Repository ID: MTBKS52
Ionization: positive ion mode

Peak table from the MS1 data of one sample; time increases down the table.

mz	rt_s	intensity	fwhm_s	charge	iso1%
497.318	628	2.8e1	7	-	-
115.968	628	2.4e1	4	-	-
394.110	628	2.0e0	3	-	-
696.427	628	8.1e0	6	-	-
392.329	628	2.0e0	6	-	-
649.208	629	3.0e0	3	-	-
367.656	630	1.5e1	3	-	-
112.963	630	1.2e1	12	-	-
660.380	630	1.0e1	4	-	-
101.009	630	6.1e0	4	-	-
113.018	630	1.6e1	5	-	-
140.995	630	1.4e1	15	-	-
258.890	630	8.1e0	3	-	-
706.844	630	3.0e0	4	-	-
243.208	631	6.1e0	4	-	-
366.151	631	1.8e1	4	-	-
128.958	632	3.5e1	6	-	-
115.969	632	1.7e1	7	-	-
432.229	632	5.7e0	7	-	-
111.986	633	2.0e1	8	-	-
731.295	633	1.6e1	8	-	-
366.652	633	7.1e0	4	-	-
469.174	633	4.1e0	6	-	-
102.511	633	2.0e0	4	-	-
478.294	634	7.1e0	5	-	-
184.987	634	2.1e1	5	-	-
130.013	634	1.0e1	7	-	-
695.415	635	1.7e1	4	-	-
617.219	635	7.1e0	5	-	-
100.011	635	9.0e0	8	-	-
261.226	636	1.4e1	4	-	-
110.526	636	5.1e0	3	-	-
111.523	636	2.4e1	18	-	-
159.977	636	9.1e0	3	-	-
125.970	636	9.1e0	3	-	-
156.967	636	7.1e0	6	-	-
730.305	637	2.6e1	12	-	-
138.985	637	4.1e0	6	-	-
167.994	637	4.1e0	2	-	-
113.515	637	3.0e0	3	-	-
179.071	637	3.0e0	3	-	-
110.519	638	1.0e1	5	-	-
515.332	638	4.1e0	4	-	-
286.905	638	3.0e0	3	-	-
182.987	639	1.9e1	7	-	-
102.020	639	6.1e0	3	-	-
112.515	639	1.5e1	5	-	-
124.961	639	4.1e0	5	-	-
362.835	639	2.0e0	4	-	-
111.983	640	2.0e1	4	-	-
258.896	641	9.1e0	5	-	-
204.974	641	3.0e0	4	-	-
117.933	641	3.0e0	4	-	-
102.010	641	4.1e0	6	-	-
154.993	642	1.5e1	4	-	-
113.019	642	1.5e1	5	-	-
213.897	642	4.1e0	5	-	-
146.977	642	4.1e0	5	-	-
138.988	642	3.0e0	3	-	-
115.967	643	2.4e1	16	-	-
286.134	643	5.1e0	5	-	-
733.340	643	3.0e0	4	-	-
498.317	644	4.5e0	3	-	-
109.021	644	4.1e0	4	-	-
124.957	644	3.0e0	7	-	-
169.979	645	1.4e1	6	-	-
141.001	645	1.1e1	4	-	-
139.948	645	2.0e0	5	-	-
694.397	646	2.5e1	4	-	-
699.366	646	2.2e1	6	-	-
497.301	646	6.1e0	2	-	-
493.283	646	5.1e0	5	-	-
731.278	646	1.0e1	3	-	-
101.512	646	6.1e0	4	-	-
148.970	646	4.1e0	5	-	-
129.957	646	4.1e0	5	-	-
140.996	647	1.5e1	7	-	-
182.970	648	1.8e1	9	-	-
171.997	648	8.1e0	4	-	-
143.962	648	2.2e1	4	-	-
130.009	648	6.1e0	6	-	-
184.990	649	2.7e1	3	-	-
158.004	649	1.4e1	2	-	-
492.280	649	1.0e1	8	-	-
185.990	650	3.0e0	4	-	-
241.889	650	1.9e1	5	-	-
100.013	650	1.3e1	4	-	-
186.962	651	3.7e1	8	-	-
114.970	651	8.1e0	8	-	-
187.954	651	2.0e0	3	-	-
165.987	651	1.2e1	3	-	-
137.978	651	4.7e0	4	-	-
146.977	651	2.0e0	4	-	-
578.284	652	6.1e0	2	-	-
153.990	652	5.9e0	3	-	-
145.931	653	7.1e0	3	-	-
102.132	653	4.1e0	5	-	-
153.132	653	3.0e0	4	-	-
110.960	654	3.0e0	3	-	-
525.329	654	2.0e0	4	-	-
